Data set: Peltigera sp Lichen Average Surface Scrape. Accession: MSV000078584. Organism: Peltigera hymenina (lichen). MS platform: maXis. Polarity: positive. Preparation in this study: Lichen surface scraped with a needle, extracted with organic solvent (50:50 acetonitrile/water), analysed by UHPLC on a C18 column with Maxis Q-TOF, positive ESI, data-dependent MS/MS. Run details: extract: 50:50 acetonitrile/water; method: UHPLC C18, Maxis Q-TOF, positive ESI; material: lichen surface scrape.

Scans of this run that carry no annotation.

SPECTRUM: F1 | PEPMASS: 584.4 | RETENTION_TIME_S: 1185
(225.1, 11)
(226.9, 24)
(243.9, 23)
(377.3, 13)
(378.9, 11)
(379.9, 19)
(400.2, 10)
(429.3, 11)
(430.3, 11)
(430.9, 18)
(446.9, 13)
(447.9, 11)
(517.2, 12)
(555.3, 10)
(573.4, 10)
(581.4, 16)
(581.5, 12)
(584.4, 100)
$$$$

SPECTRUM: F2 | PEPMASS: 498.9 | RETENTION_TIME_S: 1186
(48.7, 8)
(93.2, 9)
(111.4, 8)
(140.0, 9)
(144.1, 9)
(159.0, 29)
(226.8, 9)
(227.0, 100)
(228.0, 16)
(228.9, 8)
(256.3, 11)
(362.9, 27)
(363.9, 11)
(442.3, 14)
(455.3, 11)
(456.3, 14)
(463.5, 8)
(465.3, 10)
$$$$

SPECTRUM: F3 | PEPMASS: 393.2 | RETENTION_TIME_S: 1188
(67.8, 5)
(74.3, 4)
(103.5, 4)
(159.0, 10)
(182.7, 4)
(208.0, 5)
(220.6, 5)
(226.9, 7)
(255.0, 4)
(261.8, 4)
(316.8, 4)
(320.8, 4)
(354.4, 4)
(374.3, 4)
(379.3, 4)
(389.3, 5)
(391.4, 4)
(393.2, 100)
$$$$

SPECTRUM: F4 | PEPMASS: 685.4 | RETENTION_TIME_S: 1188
(159.0, 5)
(179.1, 5)
(226.9, 8)
(243.9, 6)
(263.1, 4)
(283.2, 5)
(403.4, 5)
(441.3, 5)
(495.5, 5)
(528.4, 5)
(544.4, 4)
(614.4, 4)
(619.5, 5)
(638.5, 5)
(647.4, 5)
(669.6, 6)
(685.4, 100)
(685.6, 5)
$$$$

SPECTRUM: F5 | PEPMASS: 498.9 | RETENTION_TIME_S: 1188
(65.9, 9)
(67.3, 8)
(111.6, 8)
(138.2, 7)
(142.2, 8)
(146.1, 7)
(153.8, 8)
(157.8, 8)
(159.0, 23)
(167.3, 10)
(225.1, 9)
(226.9, 100)
(227.9, 9)
(294.9, 17)
(307.2, 9)
(362.9, 17)
(432.9, 8)
(467.3, 9)
$$$$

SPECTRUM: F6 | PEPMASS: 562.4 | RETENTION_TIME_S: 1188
(57.2, 11)
(159.0, 19)
(222.0, 11)
(225.1, 12)
(227.0, 63)
(266.0, 13)
(294.9, 16)
(362.9, 35)
(401.2, 12)
(430.9, 27)
(483.2, 13)
(518.8, 12)
(547.5, 11)
(559.4, 32)
(559.5, 21)
(560.4, 17)
(562.4, 100)
(562.5, 13)
$$$$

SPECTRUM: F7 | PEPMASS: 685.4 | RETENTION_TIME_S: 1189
(107.0, 6)
(159.0, 9)
(227.0, 15)
(227.9, 6)
(242.9, 6)
(299.1, 6)
(362.9, 9)
(409.1, 6)
(410.8, 6)
(468.0, 5)
(469.3, 6)
(582.8, 5)
(622.9, 5)
(650.5, 5)
(681.2, 5)
(683.4, 11)
(685.3, 9)
(685.4, 100)
$$$$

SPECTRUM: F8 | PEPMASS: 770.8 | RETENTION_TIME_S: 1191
(159.0, 45)
(226.9, 100)
(228.0, 12)
(243.1, 7)
(345.7, 8)
(357.2, 8)
(362.9, 24)
(430.9, 45)
(441.3, 11)
(498.9, 38)
(505.4, 8)
(566.9, 13)
(634.9, 9)
(635.9, 10)
(638.9, 9)
(640.5, 7)
(682.6, 7)
(702.9, 11)
$$$$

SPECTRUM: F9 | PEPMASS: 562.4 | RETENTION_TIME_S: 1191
(91.0, 9)
(156.6, 11)
(159.0, 28)
(226.9, 38)
(281.0, 10)
(294.9, 20)
(357.1, 10)
(362.9, 20)
(413.3, 10)
(430.9, 36)
(479.1, 10)
(559.4, 16)
(559.5, 35)
(560.4, 24)
(560.5, 15)
(560.8, 10)
(562.4, 100)
(562.7, 10)
$$$$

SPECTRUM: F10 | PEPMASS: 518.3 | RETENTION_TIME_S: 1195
(66.6, 11)
(130.0, 12)
(160.0, 10)
(226.9, 22)
(232.1, 11)
(243.9, 9)
(245.1, 9)
(266.0, 13)
(277.6, 9)
(312.0, 12)
(320.7, 11)
(362.9, 13)
(395.2, 11)
(447.9, 12)
(515.3, 14)
(516.3, 13)
(516.7, 11)
(518.3, 100)
$$$$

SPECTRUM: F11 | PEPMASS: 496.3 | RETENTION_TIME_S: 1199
(63.8, 10)
(123.1, 10)
(156.9, 10)
(158.7, 12)
(159.0, 58)
(189.7, 11)
(189.7, 9)
(191.3, 11)
(207.1, 11)
(226.9, 100)
(294.9, 29)
(362.9, 46)
(363.9, 10)
(373.2, 10)
(429.0, 11)
(430.9, 19)
(431.1, 9)
(496.3, 41)
$$$$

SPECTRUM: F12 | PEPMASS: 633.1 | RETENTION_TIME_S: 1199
(91.0, 6)
(149.1, 7)
(159.0, 33)
(226.9, 58)
(294.9, 19)
(353.0, 7)
(362.9, 38)
(373.1, 13)
(430.9, 26)
(431.9, 8)
(498.9, 20)
(499.9, 6)
(502.4, 6)
(566.9, 6)
(629.2, 7)
(630.4, 6)
(631.4, 12)
(633.1, 100)
$$$$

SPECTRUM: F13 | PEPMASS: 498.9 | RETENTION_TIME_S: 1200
(47.5, 9)
(59.7, 7)
(67.7, 5)
(159.0, 25)
(182.9, 6)
(217.1, 6)
(226.9, 100)
(227.9, 5)
(229.0, 6)
(276.9, 6)
(294.9, 15)
(362.9, 20)
(430.9, 15)
(455.3, 6)
(496.3, 56)
(496.8, 19)
(497.3, 10)
(498.9, 6)
$$$$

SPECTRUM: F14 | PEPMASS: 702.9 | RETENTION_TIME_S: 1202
(80.3, 7)
(87.4, 7)
(159.0, 30)
(225.0, 7)
(226.9, 100)
(282.5, 7)
(294.9, 12)
(307.2, 9)
(362.9, 13)
(429.1, 10)
(430.9, 45)
(441.3, 10)
(488.9, 7)
(498.9, 40)
(566.9, 17)
(567.9, 11)
(621.9, 7)
(633.2, 7)
$$$$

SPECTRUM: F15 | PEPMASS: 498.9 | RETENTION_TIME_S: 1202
(70.5, 6)
(72.6, 7)
(91.0, 7)
(101.9, 9)
(159.0, 25)
(227.0, 100)
(228.0, 10)
(251.4, 7)
(294.9, 15)
(362.9, 25)
(363.9, 7)
(371.2, 6)
(385.0, 7)
(430.9, 13)
(496.3, 27)
(496.8, 17)
(497.2, 12)
(499.2, 7)
$$$$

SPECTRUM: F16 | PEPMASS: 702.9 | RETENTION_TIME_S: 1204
(159.0, 50)
(174.6, 7)
(181.1, 7)
(226.9, 100)
(229.0, 8)
(266.0, 7)
(294.9, 11)
(317.8, 8)
(362.9, 39)
(371.1, 10)
(430.8, 12)
(430.9, 53)
(432.9, 9)
(445.2, 7)
(498.9, 25)
(566.9, 9)
(634.9, 9)
(701.3, 7)
$$$$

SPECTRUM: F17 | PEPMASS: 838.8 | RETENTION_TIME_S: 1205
(144.0, 13)
(159.0, 39)
(173.1, 100)
(175.1, 16)
(202.3, 13)
(227.0, 82)
(228.0, 16)
(294.9, 20)
(306.9, 15)
(362.9, 32)
(430.9, 43)
(498.9, 23)
(566.9, 54)
(568.9, 21)
(634.9, 16)
(702.9, 13)
(715.9, 13)
(778.7, 14)
$$$$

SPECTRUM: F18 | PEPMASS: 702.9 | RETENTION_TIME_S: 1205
(54.9, 11)
(57.9, 11)
(103.8, 11)
(126.0, 11)
(150.3, 13)
(159.0, 30)
(227.0, 100)
(228.0, 16)
(242.9, 11)
(294.9, 36)
(358.5, 13)
(362.9, 51)
(430.9, 66)
(431.9, 15)
(498.9, 32)
(566.9, 32)
(615.9, 13)
(634.9, 16)
$$$$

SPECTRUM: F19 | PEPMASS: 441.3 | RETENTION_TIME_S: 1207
(76.0, 8)
(159.0, 8)
(205.2, 8)
(207.9, 8)
(218.0, 8)
(223.1, 8)
(226.9, 13)
(238.9, 8)
(305.2, 9)
(306.9, 15)
(371.2, 13)
(398.2, 8)
(418.2, 8)
(421.4, 10)
(422.4, 8)
(438.2, 18)
(439.4, 10)
(441.3, 100)
$$$$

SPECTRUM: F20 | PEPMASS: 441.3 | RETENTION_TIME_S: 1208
(56.0, 9)
(144.0, 7)
(144.1, 7)
(215.2, 8)
(227.0, 9)
(234.9, 7)
(271.1, 7)
(285.2, 8)
(305.2, 6)
(306.9, 8)
(329.2, 8)
(371.2, 12)
(374.4, 7)
(389.7, 7)
(438.3, 8)
(439.2, 11)
(441.3, 100)
(441.4, 7)
$$$$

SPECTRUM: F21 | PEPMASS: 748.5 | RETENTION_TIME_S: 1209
(101.1, 9)
(157.1, 8)
(167.3, 10)
(227.0, 21)
(238.9, 9)
(243.9, 9)
(288.9, 9)
(371.2, 8)
(430.9, 8)
(463.2, 8)
(478.9, 8)
(543.0, 8)
(613.0, 10)
(681.1, 8)
(685.4, 11)
(686.4, 8)
(746.6, 9)
(748.5, 100)
$$$$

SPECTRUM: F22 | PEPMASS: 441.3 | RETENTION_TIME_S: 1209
(111.2, 4)
(161.0, 5)
(227.0, 6)
(246.6, 5)
(306.9, 10)
(328.8, 4)
(338.2, 5)
(369.0, 4)
(379.2, 4)
(389.7, 5)
(391.2, 4)
(410.3, 4)
(420.1, 4)
(438.2, 6)
(439.2, 6)
(439.4, 8)
(441.3, 100)
(441.4, 9)
$$$$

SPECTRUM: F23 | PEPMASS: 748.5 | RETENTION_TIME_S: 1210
(76.9, 10)
(159.0, 7)
(226.9, 13)
(239.2, 9)
(334.0, 7)
(427.4, 8)
(430.9, 11)
(474.3, 8)
(496.3, 10)
(496.9, 7)
(504.9, 8)
(521.3, 8)
(535.1, 7)
(583.9, 8)
(684.2, 7)
(745.5, 8)
(748.5, 100)
(748.6, 7)
$$$$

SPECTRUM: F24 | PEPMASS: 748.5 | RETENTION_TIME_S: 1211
(185.0, 8)
(224.6, 8)
(290.9, 8)
(311.9, 7)
(320.2, 7)
(336.9, 8)
(360.2, 8)
(367.1, 9)
(418.9, 13)
(462.8, 8)
(498.3, 7)
(568.5, 8)
(685.4, 11)
(686.4, 8)
(688.2, 8)
(701.1, 7)
(709.4, 8)
(748.5, 100)
$$$$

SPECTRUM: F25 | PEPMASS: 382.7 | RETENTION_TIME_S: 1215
(96.9, 12)
(209.3, 13)
(214.9, 18)
(232.9, 18)
(313.2, 17)
(329.5, 11)
(332.5, 11)
(334.4, 11)
(339.9, 16)
(348.7, 12)
(350.6, 11)
(359.2, 11)
(362.2, 11)
(374.0, 11)
(374.2, 15)
(380.2, 13)
(382.8, 100)
(382.8, 14)
$$$$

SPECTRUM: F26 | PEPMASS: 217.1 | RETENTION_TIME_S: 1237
(67.2, 6)
(69.8, 6)
(76.2, 6)
(105.0, 6)
(114.8, 6)
(130.0, 7)
(144.8, 8)
(155.1, 6)
(159.0, 10)
(161.0, 6)
(177.0, 18)
(182.5, 7)
(191.5, 8)
(196.0, 6)
(197.5, 7)
(199.1, 7)
(202.9, 6)
(217.1, 100)
$$$$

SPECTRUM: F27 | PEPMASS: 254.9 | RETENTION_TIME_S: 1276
(116.8, 12)
(139.3, 13)
(167.9, 26)
(168.9, 15)
(183.9, 23)
(193.9, 12)
(195.9, 56)
(203.9, 15)
(211.9, 18)
(212.2, 15)
(213.9, 100)
(215.9, 14)
(219.2, 12)
(220.4, 13)
(222.9, 14)
(223.2, 12)
(231.9, 26)
(236.9, 19)
$$$$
